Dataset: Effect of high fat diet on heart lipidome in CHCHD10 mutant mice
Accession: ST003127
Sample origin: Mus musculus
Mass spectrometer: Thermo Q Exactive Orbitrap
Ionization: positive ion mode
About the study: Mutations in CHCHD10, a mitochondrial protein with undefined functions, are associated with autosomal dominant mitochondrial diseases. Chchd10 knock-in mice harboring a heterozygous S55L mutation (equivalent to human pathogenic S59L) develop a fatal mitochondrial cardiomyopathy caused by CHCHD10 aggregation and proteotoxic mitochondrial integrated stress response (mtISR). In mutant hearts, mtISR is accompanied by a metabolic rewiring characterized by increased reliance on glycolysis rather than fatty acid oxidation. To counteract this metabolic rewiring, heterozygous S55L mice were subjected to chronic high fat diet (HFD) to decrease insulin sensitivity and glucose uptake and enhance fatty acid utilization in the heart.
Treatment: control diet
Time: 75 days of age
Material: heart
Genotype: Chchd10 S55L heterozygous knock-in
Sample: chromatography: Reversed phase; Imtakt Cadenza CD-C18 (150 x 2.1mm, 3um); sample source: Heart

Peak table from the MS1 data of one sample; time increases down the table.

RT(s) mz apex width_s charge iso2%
365 702.5144 3.7e5 8 2 -
365 659.1441 3.3e5 8 3 -
365 580.4411 3.1e5 7 - -
365 600.4680 2.6e5 11 - -
366 528.3918 1.1e6 8 - -
366 612.3237 7.4e5 6 1 -
366 756.8745 6.6e5 9 - -
366 741.8645 5.8e5 9 3 -
366 567.3544 5.5e5 6 - -
366 1104.2827 3.0e5 6 - -
367 1065.6832 1.6e6 5 1 21
367 504.3427 1.2e6 6 1 -
367 606.3067 4.4e5 6 - -
367 775.8873 3.7e5 8 - -
367 790.5601 3.4e5 7 - -
367 644.4683 3.3e5 7 3 -
367 614.4822 3.2e5 36 - -
367 534.3542 2.7e5 7 - -
368 1043.7012 4.0e6 5 1 16
368 462.2972 1.2e6 7 - -
368 693.1662 8.4e5 8 3 -
368 399.3572 6.7e5 3 - -
368 727.1886 5.1e5 6 3 -
368 779.4943 4.5e5 7 - -
370 478.3272 2.9e6 12 1 -
370 1055.6413 1.3e6 6 1 -
370 607.4570 1.2e6 7 2 -
370 778.9933 1.2e6 7 - -
370 776.2213 1.1e6 7 - -
370 580.3596 9.6e5 7 - -
370 679.4947 6.0e5 8 - -
370 674.4375 5.9e5 9 - -
371 1029.6255 2.9e6 7 1 46
371 586.3072 1.7e6 9 1 -
371 1014.1542 1.2e6 6 - -
371 1098.6276 8.9e5 7 - -
371 761.2106 6.6e5 9 3 -
371 747.5396 6.4e5 7 - -
371 644.4933 3.2e5 7 - -
371 659.2486 3.1e5 8 - -
371 533.7869 3.0e5 6 - -
372 765.9857 1.6e6 6 2 -
372 515.3125 1.2e6 6 - -
372 580.2914 1.0e6 9 - -
372 598.2643 4.8e5 6 - -
373 452.3722 3.0e6 7 1 -
373 603.2973 1.3e6 9 - -
373 651.4436 8.5e5 9 - -
373 594.3746 6.2e5 16 - -
373 627.4071 5.6e5 6 - -
373 619.2719 4.9e5 7 - -
373 638.2774 4.7e5 9 - -
374 530.3230 1.0e6 7 - -
374 523.3009 4.2e5 7 - -
375 554.3903 3.6e5 9 - -
377 1046.7110 4.4e6 6 1 24
377 1062.6854 7.3e5 6 - -
377 746.5351 7.2e5 9 3 -
377 732.1946 5.0e5 10 - -
377 698.1719 4.3e5 9 - -
378 619.3661 9.9e5 8 - -
378 697.8387 8.2e5 6 - -
378 1095.7446 7.5e5 5 - -
378 550.3498 7.0e5 7 - -
378 636.3570 6.7e5 9 1 -
378 1088.7014 5.8e5 5 - -
378 512.3883 5.6e5 9 - -
378 1023.7233 5.3e5 5 - -
379 1079.7705 4.1e6 7 1 16
379 488.3546 1.6e6 7 - -
379 1056.7820 1.5e6 6 - -
379 509.3328 1.3e6 7 - -
379 346.3323 1.0e6 8 - -
379 1049.7379 8.5e5 6 - -
379 780.8929 8.2e5 7 3 -
379 1078.7629 8.1e5 5 - -
379 566.3468 7.4e5 9 - -
379 636.4766 7.3e5 7 2 -
379 1037.7298 6.3e5 6 - -
379 1015.7411 6.2e5 7 - -
379 482.4043 6.2e5 70 - -
379 526.4305 5.8e5 58 - -
379 570.4560 5.0e5 54 - -
379 522.4070 4.9e5 7 - -
379 486.3446 4.7e5 5 - -
379 1088.7718 3.8e5 8 - -
380 1072.7263 4.6e6 6 1 13
380 1043.7005 3.1e6 7 1 22
380 522.3954 1.6e6 9 1 -
380 522.3138 1.4e6 8 - -
380 1065.6831 1.0e6 8 1 -
380 522.3875 9.7e5 8 - -
380 522.3218 9.2e5 8 - -
380 511.3870 8.9e5 7 - -
380 527.3853 8.7e5 8 - -
380 814.9163 5.9e5 7 - -
380 556.4402 5.3e5 10 - -
380 522.3021 4.9e5 8 - -
380 731.8607 4.9e5 6 - -
380 684.5033 4.8e5 6 - -
380 732.5301 4.2e5 8 - -
380 595.3157 3.8e5 10 - -
380 671.3374 3.3e5 5 - -
381 286.3097 1.5e6 10 1 -
381 339.2884 6.8e5 8 - -
381 765.8832 6.7e5 8 3 -
381 629.3149 5.0e5 12 - -
381 357.2561 3.3e5 3 - -
381 677.4595 3.0e5 8 - -
381 687.5097 3.0e5 8 - -
382 1004.6640 1.3e6 6 1 16
382 982.6822 1.1e6 9 1 -
382 997.6203 9.7e5 6 1 -
382 848.6027 4.0e5 6 3 -
382 371.1006 3.2e5 7 - -
382 641.2117 2.9e5 7 - -
384 436.2808 1.1e6 7 1 -
384 975.6392 6.8e5 6 1 -
384 717.1851 4.8e5 9 3 -
384 833.9288 4.3e5 8 3 -
384 604.6893 4.0e5 5 - -
384 463.1298 4.0e5 8 - -
384 971.6042 3.8e5 6 - -
384 799.9061 3.7e5 8 3 -
384 445.1193 3.1e5 7 - -
384 1019.6013 3.1e5 6 - -
384 480.1569 3.1e5 6 - -
384 414.3568 3.1e5 17 1 -
384 507.2855 2.9e5 8 - -
385 907.5759 1.4e6 6 1 14
385 498.2555 1.3e6 8 1 -
385 313.2729 9.1e5 8 1 -
385 492.2479 8.6e5 7 - -
385 929.5579 8.3e5 7 1 -
385 951.5396 3.9e5 6 - -
385 630.2058 2.9e5 7 - -
385 668.4880 2.8e5 6 3 -
386 496.3980 9.3e5 9 1 -
386 621.3317 9.1e5 11 1 -
386 512.4147 5.8e5 12 1 -
386 751.2087 5.0e5 9 3 -
386 643.3138 3.7e5 7 1 -
386 658.5086 3.0e5 36 - -
387 415.3882 6.2e5 11 1 -
387 785.2313 3.7e5 11 3 -
388 564.3650 3.1e6 9 1 5
388 420.3314 5.1e5 67 1 -
388 665.4981 3.9e5 12 2 -
388 702.5096 3.6e5 6 3 -
389 940.6358 1.1e6 7 1 16
389 392.3126 1.0e6 11 1 -
389 408.2864 7.4e5 11 1 -
389 962.6179 6.7e5 6 1 -
389 666.4324 6.0e5 9 1 -
389 736.5329 5.3e5 8 3 -
389 785.8994 4.6e5 9 - -
389 354.3359 3.1e5 11 - -
389 984.6000 2.8e5 7 - -
391 538.3493 5.1e6 8 1 -
391 540.3658 1.4e6 8 1 -
391 786.5991 1.1e6 5 1 -
391 760.5834 5.6e5 5 1 -
391 788.6124 5.6e5 5 1 -
391 876.7990 5.5e5 16 1 -
391 850.7830 5.3e5 8 1 -
391 848.7677 5.2e5 15 1 -
391 1015.7418 4.6e5 6 1 -
391 810.5988 4.5e5 5 1 -
391 1037.7245 4.4e5 8 1 -
391 819.2539 4.0e5 12 3 -
391 560.3311 3.6e5 8 - -
391 874.7836 3.5e5 12 1 -
391 758.5679 3.5e5 7 1 -
391 902.8155 3.5e5 11 1 -
391 562.3476 3.0e5 8 - -
391 622.4063 2.7e5 9 - -
392 486.3453 4.2e6 8 - -
392 973.6953 4.2e6 7 1 17
392 525.3079 2.6e6 8 - -
392 995.6771 1.9e6 7 1 18
392 531.3152 1.6e6 11 1 -
392 469.3411 1.5e6 7 1 -
392 346.3325 9.2e5 9 1 -
392 508.3269 6.6e5 9 - -
392 1017.6566 6.5e5 7 1 -
392 1030.6800 6.2e5 7 1 -
392 1008.6978 5.2e5 6 1 -
392 972.6895 5.1e5 7 - -
392 819.9229 4.2e5 9 - -
392 770.5558 3.9e5 13 3 -
392 619.1998 3.1e5 12 - -
392 593.2864 2.9e5 8 - -
392 1039.6405 2.8e5 6 - -
393 502.2893 5.1e6 9 1 5
393 336.3253 3.4e6 9 1 3
393 966.6510 3.3e6 7 1 16
393 988.6322 1.7e6 7 1 16
393 376.3177 1.5e6 8 1 -
393 570.3523 1.4e6 7 1 -
393 518.2648 1.1e6 7 1 -
393 959.6065 9.0e5 6 1 -
393 524.2715 7.6e5 10 1 -
393 392.2921 6.3e5 8 - -
393 1010.6141 5.8e5 7 1 -
393 319.2989 5.7e5 12 1 -
393 399.3938 5.4e5 9 1 -
393 438.3782 4.2e5 86 - -
393 981.5877 3.3e5 6 1 -
393 547.2898 3.1e5 11 - -
393 853.2762 3.0e5 11 3 -
393 721.8570 2.6e5 10 3 -
394 462.2966 7.2e5 8 - -
394 468.3886 5.3e5 13 1 -
394 804.5771 4.2e5 9 3 -
394 586.3260 4.1e5 7 1 -
394 614.4825 3.5e5 42 - -
394 644.7165 3.2e5 8 - -
394 393.2970 3.1e5 62 - -
395 502.3256 2.7e6 7 1 -
395 1109.6602 9.1e5 7 1 23
395 1087.6776 8.2e5 7 1 15
395 532.3363 4.8e5 7 1 -
395 755.8800 3.7e5 9 3 -
395 1131.6423 3.4e5 7 1 -
396 518.3001 1.1e6 7 1 -
396 639.2879 6.9e5 8 1 12
396 1102.6144 6.0e5 7 1 -
396 1080.6330 5.4e5 7 1 -
396 838.5997 3.4e5 9 3 -
396 790.5708 3.1e5 13 - -
396 661.2706 2.9e5 9 - -
398 623.3155 5.3e6 9 1 5
398 341.3042 2.1e6 9 1 -
398 312.3618 4.5e5 9 1 -
398 403.2838 3.0e5 7 - -
399 645.2974 1.3e6 9 1 -
399 565.3125 5.2e5 8 1 -
399 441.2389 4.5e5 7 - -
399 789.9028 4.4e5 12 3 -
399 714.4674 3.6e5 7 1 -
399 872.6236 2.8e5 12 3 -
400 622.7034 2.7e5 11 - -
401 695.3569 8.8e5 11 - -
401 792.4093 5.2e5 9 1 -
401 424.3625 3.0e5 18 - -
401 622.4522 2.9e5 7 2 -
402 724.4084 5.2e6 8 1 9
402 426.3568 4.0e6 9 1 4
402 681.3415 3.0e6 8 - -
402 526.3131 2.6e6 9 1 5
402 696.3789 2.1e6 8 - -
402 700.3124 2.0e6 8 1 10
402 710.3927 1.7e6 8 1 11
402 548.2940 6.1e5 8 1 -
402 680.3466 5.6e5 8 - -
402 397.3780 5.5e5 9 1 -
402 581.2415 5.2e5 7 1 -
402 775.2274 3.8e5 7 3 -
402 768.3731 3.7e5 7 1 -
402 678.3311 3.5e5 8 1 -
402 823.9250 3.1e5 9 3 -
402 878.5803 3.0e5 8 1 -
402 636.4226 2.9e5 11 1 -
403 352.3202 5.6e6 9 1 4
403 374.3021 1.2e6 8 1 -
403 335.2936 1.2e6 9 1 -
403 857.9485 3.9e5 11 3 -
403 741.2046 3.7e5 12 3 -
403 390.2758 3.7e5 9 - -
403 597.3324 3.6e5 13 1 -
403 453.4406 3.2e5 7 - -
403 649.5325 3.0e5 15 1 -
405 663.5483 3.3e5 19 1 -
405 648.2199 3.1e5 9 - -
405 673.7374 2.7e5 8 - -
406 358.3671 3.1e6 8 1 4
406 506.3600 2.8e6 8 1 5
406 425.2654 5.4e5 9 1 -
406 509.3024 3.9e5 7 1 -
406 809.2496 3.2e5 12 3 -
406 843.2724 3.0e5 8 3 -
407 532.3366 1.5e6 10 1 4
407 623.3480 9.8e5 11 1 8
407 504.3412 6.5e5 7 1 -
407 548.3126 3.1e5 8 - -
407 645.3297 3.0e5 10 - -
407 723.5401 2.9e5 8 1 -
408 452.3726 4.3e6 10 1 5
408 506.3238 3.6e5 11 1 -
409 324.2891 8.6e5 7 1 -
411 574.3860 3.2e5 8 1 -
414 508.3759 3.9e6 8 1 4
414 536.3706 1.4e6 10 1 7
414 535.2998 2.9e5 8 1 -
415 460.2793 3.0e6 10 1 3
415 650.4385 1.3e6 10 1 8
415 482.2615 1.1e6 10 1 -
415 430.3898 4.3e5 8 1 -
415 875.5874 3.1e5 7 1 -
415 513.3184 3.1e5 8 1 -
415 476.2536 3.0e5 8 1 -
415 495.3080 2.9e5 8 1 -
418 400.3782 5.0e5 8 1 -
421 535.3176 3.0e5 10 1 -
421 314.3414 2.8e5 10 1 -
424 468.3081 1.6e6 10 1 4
424 490.2899 3.4e5 10 1 -
425 486.2952 1.8e6 10 1 5
425 508.2773 6.8e5 10 1 -
425 440.3139 3.9e5 8 1 -
426 505.2718 3.3e5 37 - -
431 546.3529 1.4e6 11 - -
433 466.3299 3.3e5 7 1 -
435 511.3178 5.8e5 7 1 -
435 489.3357 3.0e5 7 1 -
436 550.3867 1.6e6 10 1 6
436 270.3153 8.0e5 9 1 -
436 563.2653 2.7e5 10 1 -
440 472.3994 1.5e6 11 1 6
440 327.3004 4.1e5 9 1 -
440 587.3487 3.9e5 10 1 -
440 377.2660 2.7e5 7 1 -
441 480.4046 8.4e5 11 1 -
441 565.3670 2.7e5 9 1 -
445 498.4145 1.5e6 10 1 -
445 537.3330 3.2e5 5 - -
445 354.3363 2.6e5 13 1 -
446 872.6292 6.2e5 8 1 -
447 622.4080 9.0e5 13 1 -
447 371.1003 4.9e5 8 - -
448 487.2778 4.5e5 9 - -
448 824.0024 4.2e5 6 - -
449 506.3582 3.1e6 9 1 -
449 564.3240 1.9e6 13 1 -
449 543.3419 1.9e6 9 2 -
449 805.0255 1.2e6 6 2 -
449 1112.2034 1.0e6 7 2 -
449 561.8161 9.6e5 6 - -
449 813.0114 8.6e5 5 - -
449 1074.1915 7.5e5 5 2 -
449 1127.6729 7.0e5 5 - -
449 442.3883 2.8e5 12 - -
450 1085.6884 3.9e6 9 1 39
450 808.0323 3.4e6 7 2 -
450 1070.2161 2.7e6 7 1 -
450 1154.6921 1.3e6 10 1 -
450 608.3237 9.8e5 14 - -
450 679.4758 8.6e5 13 - -
450 1059.7217 7.8e5 6 - -
450 550.8275 7.0e5 7 2 -
450 626.2957 5.9e5 9 - -
450 841.9914 5.5e5 7 - -
450 524.6887 3.2e5 10 - -
451 482.3242 1.8e6 10 - -
451 552.3284 1.2e6 6 2 -
451 1005.6849 7.9e5 5 - -
451 850.5202 5.4e5 8 2 -
453 614.3402 2.2e6 14 1 -
453 1073.7493 1.8e6 7 1 -
453 828.6026 1.7e6 8 1 -
453 374.3620 1.1e6 12 - -
453 524.4465 8.6e5 12 - -
454 1095.7299 7.0e5 7 - -
454 625.3126 3.9e5 3 - -
454 682.3275 3.9e5 9 - -
454 680.4773 3.3e5 6 - -
455 572.3674 2.4e6 7 1 -
455 631.3289 1.7e6 16 1 -
455 588.3419 7.2e5 6 - -
455 666.3091 6.8e5 16 1 -
455 604.3088 5.1e5 16 - -
455 647.3018 4.8e5 14 - -
455 780.5564 4.8e5 6 2 -
455 582.4213 4.3e5 8 - -
456 687.2781 3.5e5 6 - -
456 688.2837 2.8e5 5 - -
457 649.3639 5.1e5 9 1 -
460 784.5769 2.4e6 9 1 -
460 452.3127 3.1e5 8 1 -
461 300.2893 1.1e6 8 1 -
461 810.0786 3.0e5 13 - -
462 563.3487 3.6e5 10 1 -
464 376.3180 7.9e5 14 1 -
464 541.3660 3.3e5 10 1 -
466 694.4641 4.1e5 12 1 10
466 540.4457 3.5e5 18 1 -
467 354.3360 1.7e6 14 1 -
467 510.3551 3.9e5 9 1 -
467 670.5097 3.3e5 7 1 -
467 1049.6495 2.7e5 11 1 -
468 740.5504 4.1e6 9 1 12
468 1027.6675 1.3e6 7 1 20
468 1017.5562 3.4e5 8 1 87
468 650.4381 2.8e5 9 1 -
469 985.6209 5.1e6 8 1 18
469 520.2797 4.1e6 8 1 7
469 526.2872 3.2e6 14 1 5
469 464.3129 2.8e6 8 1 4
469 1007.6029 2.1e6 8 1 15
469 341.3043 1.9e6 8 1 -
